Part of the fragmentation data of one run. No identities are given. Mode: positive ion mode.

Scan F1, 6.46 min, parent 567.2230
mz,intensity
339.2190,15
393.1290,17
395.1462,15
455.1306,38
456.1306,17
457.1426,12
489.1860,38
490.1942,14
491.2036,31
492.2081,11
507.1987,103
508.2019,38
509.2019,7
509.2185,12
525.2095,89
526.2106,18
526.2234,9
549.2069,38
549.3266,8
550.2110,13
551.2262,34
567.2202,999

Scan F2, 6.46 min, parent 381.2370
mz,intensity
107.0888,93
113.0594,191
155.0651,209
163.1475,517
199.1698,296
224.0904,95
303.1958,138
304.1884,103
313.1784,115
321.2070,134
331.1892,999
332.1943,196
345.2036,137
347.2129,117
347.2220,105
348.2147,182
363.2144,624
364.2094,90
365.2291,278
366.2185,107
366.2307,195
367.2336,100

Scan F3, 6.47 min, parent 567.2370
mz,intensity
102.0317,962
110.0164,627
111.0182,999
112.0148,287
231.0962,306
365.1327,202
377.1333,265
379.1123,378
380.1194,212
393.1241,642
395.1411,199
433.1194,213
443.1763,209
447.1345,262
461.1850,354
465.1766,224
471.1706,201
479.1924,264
489.1810,509
491.1942,366
507.1910,363
525.2025,323

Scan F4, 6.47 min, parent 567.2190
mz,intensity
231.0930,633
241.0776,456
257.0704,565
296.0627,481
299.0440,516
305.0722,502
307.0847,500
321.0646,521
322.0704,637
335.0815,609
345.1005,499
347.1140,578
349.0944,999
351.0757,674
351.1129,637
369.1180,446
375.1094,465
377.1257,572
379.0977,540
387.1105,471
391.1057,566
393.1166,595

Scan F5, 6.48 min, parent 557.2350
mz,intensity
283.1120,44
289.0954,37
393.1180,34
408.1315,39
443.1545,61
444.1524,38
479.1927,47
503.1844,75
504.1959,41
521.2001,132
522.2023,59
527.7175,40
539.2080,999
539.2859,56
540.2090,294
540.2249,118
541.1962,69
541.2136,58
541.2280,80
541.2990,36
543.2473,51

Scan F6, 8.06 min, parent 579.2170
mz,intensity
501.1824,12
503.2031,20
505.2166,59
519.1979,22
520.2005,12
521.2065,20
523.2256,86
535.2271,12
537.2074,32
539.2253,12
547.2267,26
551.2232,20
555.2562,24
561.2064,15
561.2615,13
561.3020,16
562.2086,13
563.2202,42
563.3173,35
564.2292,22
565.2399,172
579.2170,999

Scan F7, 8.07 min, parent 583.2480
mz,intensity
363.1567,137
381.1644,278
382.1685,125
391.1502,480
392.1544,167
409.1620,354
459.2134,142
469.1802,171
470.1929,178
477.2260,298
487.2088,534
488.2104,158
495.2351,383
496.2343,145
505.2164,953
506.2201,363
507.1962,161
523.2295,909
524.2293,324
541.2370,149
565.2365,135
583.2490,999

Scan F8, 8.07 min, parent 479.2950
mz,intensity
109.0621,72
109.0962,72
109.1037,85
111.0783,69
113.0567,65
119.0824,71
121.0633,83
125.0576,52
137.0945,99
141.0537,104
147.1141,88
165.1594,51
167.0678,188
167.0792,83
175.1461,53
193.0830,57
193.1545,77
209.1864,98
223.2023,122
233.1858,142
251.1976,999
252.2010,176

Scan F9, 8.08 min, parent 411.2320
mz,intensity
102.0324,862
105.0694,467
110.0174,396
111.0190,840
111.0387,291
112.0163,361
115.0527,383
117.0684,445
119.0842,379
128.0607,333
129.0674,607
133.0637,559
135.0421,318
143.0836,402
145.0635,889
147.0419,410
147.0781,354
161.0569,999
171.0421,357
173.0547,311
175.0731,336
189.0515,961

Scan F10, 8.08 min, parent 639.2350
mz,intensity
105.0665,8
495.2262,6
505.2166,17
519.1942,7
537.2057,7
547.2241,9
551.2243,7
555.2555,21
561.2035,36
562.2048,15
563.2230,19
565.2354,45
579.2149,246
580.2160,104
581.2274,62
582.2321,16
583.2460,292
621.2273,14
622.2264,7
623.2328,18
623.2622,7
639.2360,999

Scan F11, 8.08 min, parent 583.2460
mz,intensity
243.0991,87
244.1068,91
339.2122,124
363.1536,91
381.1639,294
391.1506,414
392.1488,113
409.1602,322
459.2128,132
469.1868,381
470.1823,135
477.2211,294
487.2057,485
488.2099,166
495.2325,375
496.2357,114
505.2179,844
506.2215,343
523.2283,818
524.2313,334
565.2380,176
583.2502,999

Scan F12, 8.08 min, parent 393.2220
mz,intensity
117.0672,352
129.0661,347
131.0832,430
143.0835,412
145.0631,545
145.0991,271
147.0812,282
157.0610,235
159.0426,285
159.0787,489
161.0576,878
163.0734,413
173.0567,519
175.0735,421
189.0511,856
203.0686,248
213.0871,238
217.0447,435
279.1927,999
289.2172,385
297.1817,270
347.2183,257

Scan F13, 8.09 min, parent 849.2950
mz,intensity
405.1619,263
523.1725,267
527.1593,259
551.1688,319
555.1634,338
569.1678,585
573.1713,313
587.1902,264
623.2244,369
651.2116,323
665.2241,311
666.2335,337
683.2402,894
684.2467,280
687.2321,374
693.2275,412
701.2465,423
702.2534,269
711.2299,667
712.2375,264
729.2462,999
772.2775,499

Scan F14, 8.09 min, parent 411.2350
mz,intensity
102.0344,12
111.0205,11
333.2056,12
343.1887,10
361.1992,20
365.2301,15
379.2109,23
393.2267,999
394.2296,253
395.2327,54
411.2372,719

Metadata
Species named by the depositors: Fungus from Brazilian amazon
MS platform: Xevo G2-S QTof
Setting: Brazilian Amazon
Method: Xevo G2-S QTof
Title: Metabolomic of Fungus from Brazilian amazon
Keywords: Brazilian amazon
Repository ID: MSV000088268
